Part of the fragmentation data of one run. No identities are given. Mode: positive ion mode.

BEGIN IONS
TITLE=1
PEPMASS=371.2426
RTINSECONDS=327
93.074 11
97.067 30
110.108 16
125.094 15
127.116 41
132.117 11
139.114 13
143.108 18
145.077 24
149.026 23
149.057 100
155.106 6
162.056 20
167.070 22
180.139 10
181.081 20
189.088 19
190.108 4
209.059 9
227.131 29
229.096 23
229.150 24
231.120 16
245.051 4
268.268 9
269.171 20
275.134 22
321.239 10
329.123 16
END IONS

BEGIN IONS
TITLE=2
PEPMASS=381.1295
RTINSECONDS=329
105.031 12
110.103 13
121.099 13
145.020 15
149.058 9
159.113 10
201.140 9
205.165 8
209.119 8
214.098 10
232.140 12
233.099 8
249.045 12
250.143 9
262.212 15
262.891 5
263.061 13
285.182 10
334.236 11
342.149 11
363.258 10
364.231 13
373.223 12
378.872 3
379.176 3
381.125 100
END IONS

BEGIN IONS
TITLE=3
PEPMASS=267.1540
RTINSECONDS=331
147.113 95
155.089 100
179.101 56
208.226 63
234.194 32
249.156 56
249.188 59
260.121 68
END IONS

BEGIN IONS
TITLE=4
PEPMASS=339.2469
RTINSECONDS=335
321.200 2
337.102 100
337.181 2
337.237 25
339.245 84
END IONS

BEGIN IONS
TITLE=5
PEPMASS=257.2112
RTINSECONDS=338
85.069 17
89.063 16
93.068 20
98.076 24
99.078 5
105.037 17
127.114 18
133.088 13
137.133 15
151.112 24
163.077 40
163.122 11
167.053 11
183.074 5
193.174 6
211.180 4
212.211 15
229.122 8
239.121 10
239.195 14
257.208 100
END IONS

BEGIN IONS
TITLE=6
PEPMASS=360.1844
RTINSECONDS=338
95.092 7
105.036 21
117.094 6
118.036 7
124.088 8
125.121 7
149.046 9
155.049 4
157.071 9
163.036 5
163.076 100
163.132 5
164.079 8
189.112 7
217.041 6
223.127 13
234.078 6
237.033 6
246.980 6
261.216 10
265.258 5
279.207 7
280.248 7
287.197 5
300.035 3
312.262 7
323.293 5
325.251 5
343.138 11
343.216 6
346.800 3
358.212 6
358.258 7
358.287 9
END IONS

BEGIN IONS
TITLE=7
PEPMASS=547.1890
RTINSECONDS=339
123.083 6
165.151 5
167.097 4
175.096 4
183.106 6
184.173 4
188.098 4
213.087 4
233.016 4
233.075 16
234.077 8
235.109 4
277.084 4
277.186 4
281.174 4
293.161 5
312.220 5
319.164 5
335.077 4
337.055 19
337.102 100
337.233 26
338.105 22
338.218 9
339.089 4
344.179 4
355.291 5
369.210 4
371.209 7
414.254 4
467.295 4
529.253 4
529.375 4
545.166 6
545.268 4
545.293 5
END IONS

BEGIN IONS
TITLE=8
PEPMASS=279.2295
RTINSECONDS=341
93.066 72
97.059 50
107.075 27
117.075 57
127.119 35
135.117 54
139.087 100
153.132 68
159.077 55
159.126 50
167.037 90
167.151 39
171.140 67
197.040 50
203.864 35
219.202 45
222.113 32
245.174 53
245.198 63
260.996 56
261.197 89
END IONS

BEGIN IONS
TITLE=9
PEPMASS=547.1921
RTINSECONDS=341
135.117 4
149.045 4
173.024 4
176.156 3
181.152 3
203.093 4
218.933 4
221.145 5
225.091 4
233.078 19
239.088 3
241.131 5
253.147 4
255.205 4
263.241 3
280.208 3
281.070 5
292.108 4
293.209 3
301.095 4
325.223 5
327.129 4
337.018 5
337.102 100
338.105 25
338.209 5
347.071 5
371.240 4
403.164 4
425.228 4
478.196 5
511.371 4
528.298 3
545.254 6
545.284 3
545.350 9
END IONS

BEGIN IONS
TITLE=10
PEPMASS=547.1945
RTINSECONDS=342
83.083 3
156.031 3
197.096 3
201.057 4
223.078 3
233.081 16
234.109 3
240.102 3
243.124 4
255.232 7
263.198 3
263.234 3
264.154 3
267.032 3
293.129 3
306.140 5
311.165 3
330.187 3
331.194 4
335.205 3
336.212 3
336.650 3
337.030 3
337.102 100
338.096 19
339.123 3
339.229 4
356.230 2
365.184 3
375.183 3
387.245 3
399.243 3
427.264 5
511.356 3
530.246 3
545.359 14
END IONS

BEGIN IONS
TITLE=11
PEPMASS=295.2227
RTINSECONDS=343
105.036 4
121.111 8
123.117 24
141.117 10
141.132 6
179.108 11
183.169 13
187.146 12
191.175 3
195.101 13
215.132 13
233.182 10
237.227 19
253.210 9
259.095 15
259.169 12
259.210 8
261.205 14
277.146 3
277.222 13
279.222 59
293.152 5
293.207 19
295.223 100
END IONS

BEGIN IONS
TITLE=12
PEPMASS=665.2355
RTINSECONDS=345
335.221 4
337.102 98
338.052 4
338.107 14
351.119 100
351.195 2
352.122 36
353.225 2
365.161 4
391.268 2
663.338 3
663.400 3
663.459 2
END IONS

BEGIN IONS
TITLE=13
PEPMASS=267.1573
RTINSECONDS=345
95.082 100
97.967 82
109.061 18
111.125 65
137.114 57
155.097 52
155.148 74
161.139 90
171.040 64
179.057 47
184.124 79
207.207 66
226.065 96
231.219 49
233.168 51
233.195 38
248.254 60
249.150 71
251.177 31
265.120 84
END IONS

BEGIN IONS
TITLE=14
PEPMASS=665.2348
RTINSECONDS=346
127.111 17
150.061 12
197.137 14
200.082 12
209.002 13
229.075 16
246.144 12
259.175 14
275.129 15
321.168 13
329.243 12
337.079 62
337.107 100
338.228 12
339.076 12
351.120 76
352.086 13
352.121 22
352.324 15
353.234 14
356.202 16
365.110 21
371.188 17
375.208 13
384.245 14
387.192 13
417.140 12
437.058 14
493.224 14
505.358 14
567.248 16
645.384 12
662.332 15
662.392 13
663.357 18
663.412 23
END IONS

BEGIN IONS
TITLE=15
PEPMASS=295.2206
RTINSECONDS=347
93.073 26
95.088 67
115.073 47
151.108 34
165.128 53
179.138 100
183.130 42
188.001 25
189.122 29
191.172 42
193.135 56
207.132 44
233.158 23
255.230 40
261.034 19
279.240 71
293.176 45
293.216 81
293.328 19
END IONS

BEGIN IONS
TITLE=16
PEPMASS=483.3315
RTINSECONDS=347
171.104 17
187.137 14
223.150 26
237.114 15
240.168 14
248.273 14
252.125 14
267.161 14
295.193 18
321.138 16
322.193 17
326.280 18
337.117 24
351.202 17
351.231 15
352.250 14
357.270 15
363.274 16
367.247 34
401.272 15
401.325 14
402.316 24
419.331 16
429.291 36
430.277 19
441.138 15
447.308 46
463.280 14
464.316 17
465.264 47
465.310 100
466.289 21
467.316 64
468.326 17
481.192 24
481.311 21
END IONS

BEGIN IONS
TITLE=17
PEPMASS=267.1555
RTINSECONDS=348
85.062 43
98.986 40
99.077 13
125.137 40
137.005 37
141.131 31
152.140 52
171.133 39
179.146 44
185.142 31
205.173 56
205.195 100
207.106 28
207.210 37
207.814 26
211.077 70
223.145 37
223.212 69
231.220 13
249.146 45
249.234 38
250.222 43
251.199 60
265.272 38
END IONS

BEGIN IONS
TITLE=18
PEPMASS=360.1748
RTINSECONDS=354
105.036 11
106.035 7
107.053 7
155.122 7
163.049 13
163.074 100
164.081 4
172.063 4
235.201 4
244.266 2
249.065 8
281.138 6
284.144 4
295.203 4
308.162 4
322.255 6
327.179 5
339.232 4
341.256 4
END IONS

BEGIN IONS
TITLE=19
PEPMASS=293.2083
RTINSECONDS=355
119.079 4
182.036 4
185.817 2
233.083 4
248.165 4
256.224 3
257.256 5
274.227 2
274.885 2
275.197 9
277.202 8
291.179 7
293.205 100
END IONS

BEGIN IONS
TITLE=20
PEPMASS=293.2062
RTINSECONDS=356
125.101 7
138.052 6
149.100 6
164.208 3
209.112 7
235.004 7
241.163 7
245.136 11
247.081 9
247.214 17
277.170 8
277.190 14
291.191 4
293.208 100
END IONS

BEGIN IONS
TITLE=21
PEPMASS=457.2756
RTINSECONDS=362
107.089 8
125.128 7
127.107 6
133.083 9
163.074 6
177.090 7
189.077 11
190.108 5
193.124 6
201.108 7
209.209 6
217.142 8
242.201 7
249.211 7
271.189 5
273.165 7
279.220 9
311.180 8
315.220 5
338.139 5
339.213 6
345.171 7
361.270 5
367.168 6
409.300 6
415.251 6
421.260 5
423.305 5
437.270 7
437.317 5
438.356 7
441.301 10
441.341 6
454.149 5
454.202 6
457.272 100
END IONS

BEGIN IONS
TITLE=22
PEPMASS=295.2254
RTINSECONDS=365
93.075 17
105.038 26
107.094 13
113.094 14
133.103 17
135.107 12
137.135 13
138.109 17
152.123 17
155.109 13
161.123 15
167.111 17
169.117 12
172.094 13
173.131 13
175.150 12
179.141 13
183.151 17
185.094 13
193.159 14
196.984 16
199.135 14
207.112 24
221.104 16
223.144 18
231.191 15
261.214 18
272.092 16
277.169 41
277.219 100
278.220 33
279.156 14
279.202 13
279.231 27
293.206 31
295.223 89
END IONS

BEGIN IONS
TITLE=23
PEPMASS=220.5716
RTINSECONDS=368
99.083 27
105.018 39
105.033 100
123.110 22
163.077 73
164.075 6
194.975 14
212.979 20
215.026 40
END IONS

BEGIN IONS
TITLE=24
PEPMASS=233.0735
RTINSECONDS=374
215.189 2
229.082 4
233.076 100
END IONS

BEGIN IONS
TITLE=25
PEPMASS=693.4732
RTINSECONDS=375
89.059 3
107.073 3
131.069 7
133.069 7
133.087 10
139.068 2
147.086 3
163.104 3
177.110 11
184.086 3
191.107 5
221.136 4
235.107 3
247.207 4
253.144 3
291.235 10
293.221 3
311.188 3
319.173 3
335.245 4
337.099 21
338.116 3
365.097 3
365.130 8
381.083 4
381.113 3
393.196 5
393.259 3
395.251 3
577.253 2
577.357 3
638.391 2
691.355 4
691.391 3
691.435 7
693.474 100
END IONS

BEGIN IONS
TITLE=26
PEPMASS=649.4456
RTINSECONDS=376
127.076 2
133.090 5
165.094 3
175.083 4
177.103 5
184.078 2
247.205 2
293.205 3
298.151 2
321.141 2
334.225 2
337.103 100
337.199 2
338.108 15
369.182 3
381.121 2
481.289 2
495.223 2
539.291 2
649.449 98
END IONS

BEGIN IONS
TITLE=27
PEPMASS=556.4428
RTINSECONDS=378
89.061 24
133.086 54
166.081 14
167.125 13
171.102 18
177.113 42
189.112 35
203.097 17
221.130 15
227.128 45
242.147 14
245.215 14
257.247 23
261.091 13
293.198 19
337.128 14
339.720 19
355.199 14
369.203 30
369.230 21
370.247 18
371.208 21
371.242 70
387.181 14
480.328 13
521.307 19
539.317 42
539.406 100
540.298 13
540.418 49
541.327 60
541.388 14
553.341 31
554.318 46
554.380 20
554.443 15
END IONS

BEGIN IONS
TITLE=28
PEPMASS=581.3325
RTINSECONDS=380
84.095 25
87.041 23
93.070 22
118.077 23
121.065 34
133.087 74
177.120 64
209.148 21
229.059 21
241.210 36
255.121 20
265.167 24
267.154 27
273.205 20
283.112 22
283.148 32
287.183 20
289.123 20
291.144 25
291.228 29
298.176 22
393.203 64
393.229 100
393.698 21
394.227 28
397.206 24
437.188 25
437.225 41
438.211 21
533.331 23
562.350 20
564.383 20
579.237 26
579.280 30
579.323 44
579.371 27
END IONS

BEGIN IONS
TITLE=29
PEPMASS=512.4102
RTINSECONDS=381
99.081 10
111.115 9
117.089 12
133.087 19
149.128 10
177.105 15
185.138 11
195.129 12
199.108 12
213.110 10
223.127 10
227.126 17
229.130 10
233.063 15
234.085 9
245.076 9
245.100 16
245.129 15
285.229 11
293.136 9
293.254 8
299.257 9
309.173 9
322.247 10
342.279 8
353.239 9
377.337 10
438.195 11
495.391 40
496.387 19
497.291 11
497.393 9
509.275 13
509.356 17
510.321 13
512.418 100
END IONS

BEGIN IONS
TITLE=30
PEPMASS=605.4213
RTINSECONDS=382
89.053 2
105.071 2
111.118 2
133.089 4
151.040 2
153.090 2
157.067 2
181.125 2
222.179 2
235.160 2
254.134 2
267.156 2
277.217 2
303.118 2
307.166 2
307.233 5
309.209 3
311.221 2
319.225 6
320.231 4
339.111 2
339.223 2
342.761 2
349.265 2
365.114 7
365.149 5
365.225 2
367.153 2
435.166 2
445.361 2
463.302 2
602.339 3
603.340 3
603.419 2
603.447 4
605.422 100
END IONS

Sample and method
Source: Homo sapiens
MS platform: maXis
Run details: material: skin swab; method: reverse phase C18, positive ESI, maXis II; treatment: decomposition of donor body outdoors; extract: 80% methanol; clinical group: deceased
Title: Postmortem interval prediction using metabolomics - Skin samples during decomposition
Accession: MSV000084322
